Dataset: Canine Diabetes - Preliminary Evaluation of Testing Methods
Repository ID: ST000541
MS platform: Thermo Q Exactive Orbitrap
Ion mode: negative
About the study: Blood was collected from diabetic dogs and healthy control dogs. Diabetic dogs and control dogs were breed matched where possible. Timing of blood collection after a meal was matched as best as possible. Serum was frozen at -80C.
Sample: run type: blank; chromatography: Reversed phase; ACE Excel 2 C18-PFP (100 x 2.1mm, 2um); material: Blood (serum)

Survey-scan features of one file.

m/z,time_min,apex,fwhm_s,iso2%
794.5347,14.26,3.1e4,6,-
293.1787,14.27,1.5e5,11,-
117.0609,14.27,6.4e4,1,-
325.1841,14.27,2.5e5,31,-
200.8509,14.27,3.2e4,8,-
108.0202,14.28,3.3e4,2,-
199.8508,14.29,1.3e5,122,-
330.8990,14.29,3.1e4,3,-
102.9325,14.31,1.9e5,129,-
98.9389,14.31,2.1e5,63,-
116.8963,14.31,1.2e5,4,-
82.9536,14.31,5.6e4,15,-
326.1873,14.31,5.5e4,19,-
116.9615,14.32,1.3e5,12,-
108.0202,14.32,4.6e4,2,-
147.9268,14.33,7.4e4,190,-
299.2590,14.33,1.9e5,3,-
117.0609,14.33,8.9e4,2,-
112.9986,14.34,1.2e5,10,-
116.7952,14.34,6.9e4,2,-
746.5539,14.34,4.0e4,15,-
509.1242,14.35,9.9e4,138,-
82.9536,14.35,5.5e4,6,-
340.8589,14.35,3.8e4,22,-
870.5472,14.35,6.6e4,124,-
117.0592,14.35,5.2e4,1,-
291.1601,14.37,4.7e4,3,-
148.0516,14.39,8.4e4,2,-
107.0251,14.39,7.9e4,1,-
159.0674,14.39,5.3e4,2,-
108.0202,14.39,4.8e4,1,-
150.0672,14.39,4.3e4,1,-
175.0623,14.39,4.3e4,1,-
113.0355,14.39,3.6e4,4,-
164.0464,14.39,3.6e4,1,-
172.0627,14.39,3.5e4,1,-
120.0203,14.39,3.3e4,3,-
144.0566,14.39,3.2e4,2,-
745.5505,14.40,8.1e4,39,-
116.8945,14.41,1.4e5,7,-
83.9300,14.41,3.7e4,6,-
145.0518,14.43,2.4e5,3,-
131.0364,14.43,2.0e5,2,-
122.0360,14.43,1.5e5,2,-
163.0625,14.43,1.3e5,3,-
132.0566,14.43,1.1e5,2,-
134.0359,14.43,1.1e5,2,-
205.9662,14.43,1.0e5,2,-
121.0521,14.43,1.0e5,2,-
148.0516,14.43,9.5e4,2,-
117.0202,14.43,7.4e4,1,-
108.0202,14.43,6.7e4,2,-
175.0624,14.43,5.9e4,1,-
149.0467,14.43,5.7e4,2,-
143.0362,14.43,5.5e4,3,-
159.0674,14.43,5.0e4,2,-
191.0574,14.43,4.5e4,2,-
172.0628,14.43,4.5e4,2,-
125.0358,14.43,4.5e4,2,-
161.0468,14.43,4.3e4,1,-
177.0782,14.43,4.1e4,2,-
111.0198,14.43,4.0e4,9,-
184.0628,14.43,4.0e4,1,-
121.0406,14.43,3.8e4,1,-
147.0675,14.43,3.6e4,6,-
187.0625,14.43,3.5e4,2,-
162.0673,14.43,3.5e4,1,-
189.0780,14.43,3.4e4,2,-
140.0467,14.43,3.4e4,3,-
173.0825,14.43,3.3e4,2,-
158.0470,14.43,3.3e4,2,-
117.0604,14.43,6.4e4,2,-
367.2465,14.43,3.3e4,2,-
116.7955,14.44,5.5e4,2,-
116.9625,14.45,1.3e5,3,-
82.9536,14.45,5.5e4,2,-
98.9389,14.45,2.1e5,30,-
112.9986,14.45,1.4e5,12,-
116.8945,14.46,1.3e5,2,-
898.5794,14.47,5.6e4,106,-
553.1318,14.47,3.9e4,35,-
159.0674,14.47,3.6e4,2,-
203.9387,14.47,3.5e4,1,-
116.9618,14.47,1.4e5,2,-
871.5526,14.47,3.7e4,19,-
82.9536,14.48,5.4e4,4,-
286.9437,14.50,7.4e4,2,100
135.9026,14.50,3.2e4,13,-
130.0410,14.50,2.3e5,7,-
120.0566,14.50,1.6e5,9,-
157.0518,14.50,1.2e5,7,-
118.0410,14.50,1.1e5,2,-
148.0517,14.50,1.1e5,1,-
205.9662,14.50,8.9e4,3,-
117.0201,14.50,7.8e4,2,-
107.0250,14.50,7.6e4,7,-
171.0673,14.50,6.4e4,6,-
149.0467,14.50,6.3e4,4,-
186.0784,14.50,5.6e4,1,-
150.0672,14.50,5.4e4,1,-
134.0726,14.50,5.3e4,1,-
119.0249,14.50,5.3e4,3,-
147.0675,14.50,4.8e4,1,-
175.0624,14.50,4.3e4,1,-
144.0566,14.50,3.6e4,1,-
95.0249,14.50,3.5e4,2,-
158.0469,14.50,3.4e4,1,-
83.9301,14.50,3.3e4,4,-
140.0468,14.50,3.3e4,1,-
162.0674,14.50,3.3e4,2,-
82.0294,14.50,3.1e4,1,-
238.9129,14.51,3.3e4,5,-
82.9535,14.52,4.9e4,3,-
116.7952,14.53,8.4e4,2,-
117.0601,14.53,1.1e5,1,-
95.0249,14.56,3.6e4,4,-
116.7956,14.56,6.0e4,2,-
367.2467,14.56,3.2e4,2,-
147.0674,14.57,3.0e4,1,-
116.9617,14.57,1.3e5,6,-
93.0073,14.59,9.1e4,104,-
158.9408,14.59,5.4e4,83,-
159.0675,14.59,4.2e4,2,-
295.2279,14.59,3.6e4,2,-
144.0566,14.59,3.2e4,3,-
82.9536,14.60,5.6e4,8,-
104.0251,14.60,4.8e4,2,-
150.0670,14.60,3.8e4,1,-
90.0093,14.60,3.3e4,1,-
792.5325,14.60,5.3e4,4,-
539.1294,14.60,3.1e4,13,-
337.2053,14.62,3.9e4,6,-
117.0597,14.63,9.6e4,2,-
116.7953,14.63,9.2e4,2,-
257.8581,14.63,5.7e4,101,-
850.5616,14.63,3.3e4,9,-
117.0627,14.64,5.8e4,2,-
116.7983,14.64,5.1e4,1,-
116.9625,14.64,1.3e5,5,-
147.0674,14.65,3.6e4,3,-
793.5356,14.65,3.1e4,5,-
116.8950,14.65,1.6e5,4,-
885.5491,14.65,3.2e4,5,-
134.0724,14.67,3.5e4,2,-
132.0566,14.67,8.5e4,4,-
138.0671,14.67,4.9e4,2,-
171.0673,14.67,4.6e4,4,-
186.0783,14.67,4.3e4,2,-
159.0674,14.67,4.0e4,2,-
150.0671,14.67,3.8e4,3,-
175.0624,14.67,3.6e4,3,-
172.0627,14.67,3.3e4,4,-
112.9987,14.67,1.1e5,8,-
104.0251,14.68,5.6e4,2,-
90.0092,14.68,4.4e4,2,-
116.8950,14.71,1.4e5,11,-
116.7983,14.71,4.1e4,2,-
299.2589,14.72,1.1e5,3,-
842.5448,14.72,5.4e4,69,-
297.2432,14.72,3.2e4,2,-
82.9536,14.73,5.5e4,3,-
833.6058,14.74,6.2e4,80,-
116.7959,14.74,5.4e4,1,-
159.0673,14.75,4.4e4,4,-
172.0628,14.75,3.1e4,4,-
90.9331,14.75,9.4e4,10,-
155.8656,14.76,1.1e5,128,-
875.4936,14.76,7.7e4,87,-
186.0784,14.76,3.2e4,3,-
107.0250,14.76,6.7e4,6,-
90.0093,14.76,3.6e4,1,-
191.0572,14.76,3.6e4,1,-
104.0252,14.77,4.7e4,2,-
150.0672,14.77,3.5e4,5,-
95.0248,14.77,3.1e4,2,-
134.0724,14.77,3.8e4,4,-
901.5094,14.77,3.4e4,2,-
839.6003,14.78,3.3e4,3,-
83.9300,14.79,3.6e4,12,-
269.2121,14.80,3.2e4,2,-
339.1996,14.80,8.4e4,22,-
241.0559,14.81,9.2e4,2,-
240.0595,14.81,1.4e5,3,-
116.9619,14.81,1.3e5,4,-
80.9744,14.81,9.2e4,47,-
223.0279,14.81,7.3e4,4,-
507.1219,14.81,5.8e4,3,-
83.9300,14.81,3.5e4,1,-
165.0407,14.81,1.7e5,4,-
820.5613,14.82,4.8e4,77,-
345.1858,14.83,7.0e4,2,-
117.0621,14.83,4.5e4,3,-
83.9300,14.83,3.7e4,4,-
899.5820,14.83,3.3e4,9,-
538.1270,14.84,7.6e4,84,-
117.0603,14.84,7.1e4,3,-
98.9389,14.84,2.1e5,26,-
112.9986,14.84,1.1e5,2,-
116.7976,14.84,5.4e4,3,-
812.5809,14.84,4.0e4,15,-
